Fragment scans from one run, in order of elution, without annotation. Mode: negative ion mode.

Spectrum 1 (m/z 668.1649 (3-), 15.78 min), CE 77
above 70% of base peak: 594.8126. 30-70%: 152.9958, 595.1478. 10-30%: 180.8677, 190.5791, 295.7016, 450.4026, 628.8457, 634.8344, 635.1599, 1460.6447.

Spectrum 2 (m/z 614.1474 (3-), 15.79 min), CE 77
above 70% of base peak: 152.9958, 540.7982, 580.8104. 30-70%: 218.5852, 448.0652, 591.1113, 713.9993, 843.3036.

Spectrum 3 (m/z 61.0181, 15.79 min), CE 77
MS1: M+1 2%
above 70% of base peak: 61.0181. below 10%: 60.9931.

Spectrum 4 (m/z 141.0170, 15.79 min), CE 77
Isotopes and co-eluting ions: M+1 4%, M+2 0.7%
above 70% of base peak: 59.0139.

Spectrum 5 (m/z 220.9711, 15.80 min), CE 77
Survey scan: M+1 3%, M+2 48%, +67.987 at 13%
above 70% of base peak: 56.1220, 138.1209.

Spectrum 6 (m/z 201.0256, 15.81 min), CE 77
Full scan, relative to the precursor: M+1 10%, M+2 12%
above 70% of base peak: 59.0139. below 10%: 63.0396.

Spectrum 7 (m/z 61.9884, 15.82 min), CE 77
above 70% of base peak: 61.9885. below 10%: 45.9935.

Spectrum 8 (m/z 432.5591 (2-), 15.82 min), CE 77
above 70% of base peak: 114.9665, 124.6364, 149.0353, 150.8198, 161.6438, 317.5767, 465.1416.

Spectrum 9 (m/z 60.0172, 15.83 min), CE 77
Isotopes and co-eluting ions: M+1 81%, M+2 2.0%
above 70% of base peak: 60.0173.

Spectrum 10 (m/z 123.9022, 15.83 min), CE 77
above 70% of base peak: 123.9023. below 10%: 41.5210, 58.0523, 62.1099, 67.3933, 71.2060, 89.7845.

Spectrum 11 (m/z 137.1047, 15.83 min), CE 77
above 70% of base peak: 137.1045. 10-30%: 61.9400, 94.9805, 99.9267, 119.0176.

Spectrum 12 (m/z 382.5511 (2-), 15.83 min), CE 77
above 70% of base peak: 129.9820, 134.0475, 247.1877. 30-70%: 101.7926, 621.6980.

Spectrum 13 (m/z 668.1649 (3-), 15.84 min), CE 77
above 70% of base peak: 594.8104, 634.8276. 30-70%: 152.9956, 595.1462, 628.8253, 635.1579. 10-30%: 574.8060, 580.8115, 629.1608, 815.7245. below 10%: 171.0067, 186.1498, 213.3663, 284.0574, 487.5201, 575.1403, 750.1899, 875.7663, 1553.3693.

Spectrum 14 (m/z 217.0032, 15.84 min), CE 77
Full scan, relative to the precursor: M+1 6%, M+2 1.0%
above 70% of base peak: 59.0139. 30-70%: 174.9926. below 10%: 146.8983, 217.0034.

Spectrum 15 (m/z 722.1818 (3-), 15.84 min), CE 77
above 70% of base peak: 649.1638. 30-70%: 152.5921, 152.9959, 245.9733, 648.8298, 892.4590, 1446.4576.

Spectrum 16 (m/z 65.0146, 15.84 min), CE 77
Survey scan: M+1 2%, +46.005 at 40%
above 70% of base peak: 65.0146. below 10%: 61.0691.

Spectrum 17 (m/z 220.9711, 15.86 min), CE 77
above 70% of base peak: 70.2200, 81.2649, 96.1771, 178.9833.

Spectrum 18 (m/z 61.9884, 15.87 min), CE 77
above 70% of base peak: 61.9885. below 10%: 45.9935.

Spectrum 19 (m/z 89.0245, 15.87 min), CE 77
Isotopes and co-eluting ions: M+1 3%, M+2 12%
above 70% of base peak: 89.0247. 30-70%: 43.0190.

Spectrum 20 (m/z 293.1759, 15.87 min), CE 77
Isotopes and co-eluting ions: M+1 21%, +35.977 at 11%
above 70% of base peak: 221.1545. 30-70%: 220.1467, 236.1057. below 10%: 95.9147.

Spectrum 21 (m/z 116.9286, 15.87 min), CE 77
above 70% of base peak: 116.9287. 30-70%: 99.9259. 10-30%: 73.0298. below 10%: 83.9306, 88.9425.

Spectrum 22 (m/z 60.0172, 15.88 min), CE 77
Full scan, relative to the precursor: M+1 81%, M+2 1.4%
above 70% of base peak: 60.0173.

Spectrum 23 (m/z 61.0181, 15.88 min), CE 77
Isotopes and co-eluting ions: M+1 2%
above 70% of base peak: 61.0182. below 10%: 41.0621, 59.0533.

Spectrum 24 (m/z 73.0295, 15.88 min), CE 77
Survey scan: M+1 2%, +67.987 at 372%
above 70% of base peak: 73.0296. below 10%: 54.1878.

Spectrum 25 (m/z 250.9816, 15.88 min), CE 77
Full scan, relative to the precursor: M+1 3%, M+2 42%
above 70% of base peak: 131.8760. 30-70%: 86.2729.

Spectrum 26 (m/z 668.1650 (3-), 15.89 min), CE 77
above 70% of base peak: 594.8132, 634.8333. 30-70%: 152.9963, 436.4960, 816.7221, 898.7792, 1322.7206, 1436.3226, 1896.4033. 10-30%: 210.2172, 536.7610.

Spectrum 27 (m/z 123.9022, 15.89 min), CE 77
above 70% of base peak: 123.9023. below 10%: 49.0036, 49.7297, 51.6613, 59.4424, 88.5351, 93.1260.

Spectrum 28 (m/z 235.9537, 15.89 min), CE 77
above 70% of base peak: 59.0140. 30-70%: 65.0894, 73.9541, 134.0910.

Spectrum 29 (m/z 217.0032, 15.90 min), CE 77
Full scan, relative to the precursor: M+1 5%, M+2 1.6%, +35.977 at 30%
above 70% of base peak: 59.0139. 10-30%: 174.9932. below 10%: 82.9614, 92.0092, 217.0045.

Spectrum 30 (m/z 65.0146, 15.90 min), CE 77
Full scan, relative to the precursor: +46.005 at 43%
above 70% of base peak: 65.0147. below 10%: 42.2238.

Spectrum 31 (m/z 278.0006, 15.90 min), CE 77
above 70% of base peak: 53.1003, 59.1464, 104.8401.

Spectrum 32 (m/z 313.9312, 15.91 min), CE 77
above 70% of base peak: 61.9884. 10-30%: 79.0968, 85.5455, 94.2305, 135.4676, 177.1152.

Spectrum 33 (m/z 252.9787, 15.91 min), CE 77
above 70% of base peak: 56.9886, 91.0023, 153.0812, 161.7986.

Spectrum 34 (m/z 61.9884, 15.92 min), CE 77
above 70% of base peak: 61.9884. below 10%: 45.9935.

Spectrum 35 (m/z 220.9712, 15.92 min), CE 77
above 70% of base peak: 64.1673, 178.9831. 30-70%: 104.8934, 160.6236.

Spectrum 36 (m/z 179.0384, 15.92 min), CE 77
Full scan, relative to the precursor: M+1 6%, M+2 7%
above 70% of base peak: 85.9814.

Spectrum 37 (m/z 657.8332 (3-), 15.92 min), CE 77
above 70% of base peak: 267.0009, 606.8975, 677.8600, 1256.1780, 1482.3950. 30-70%: 162.5124.

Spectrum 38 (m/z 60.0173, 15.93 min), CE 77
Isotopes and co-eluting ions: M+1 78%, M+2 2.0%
above 70% of base peak: 60.0173.

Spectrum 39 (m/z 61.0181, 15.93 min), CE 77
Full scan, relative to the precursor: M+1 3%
above 70% of base peak: 61.0182.

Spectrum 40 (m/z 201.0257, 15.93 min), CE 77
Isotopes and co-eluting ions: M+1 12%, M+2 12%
above 70% of base peak: 59.0139. below 10%: 157.0359, 175.1819, 201.0256.

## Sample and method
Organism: Escherichia coli
Mass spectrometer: Thermo Orbitrap Exploris 240
Treatment: untreated growth control
Strain: clinical isolate
Time: 2 h
Material: bacterial cell pellet
Sample: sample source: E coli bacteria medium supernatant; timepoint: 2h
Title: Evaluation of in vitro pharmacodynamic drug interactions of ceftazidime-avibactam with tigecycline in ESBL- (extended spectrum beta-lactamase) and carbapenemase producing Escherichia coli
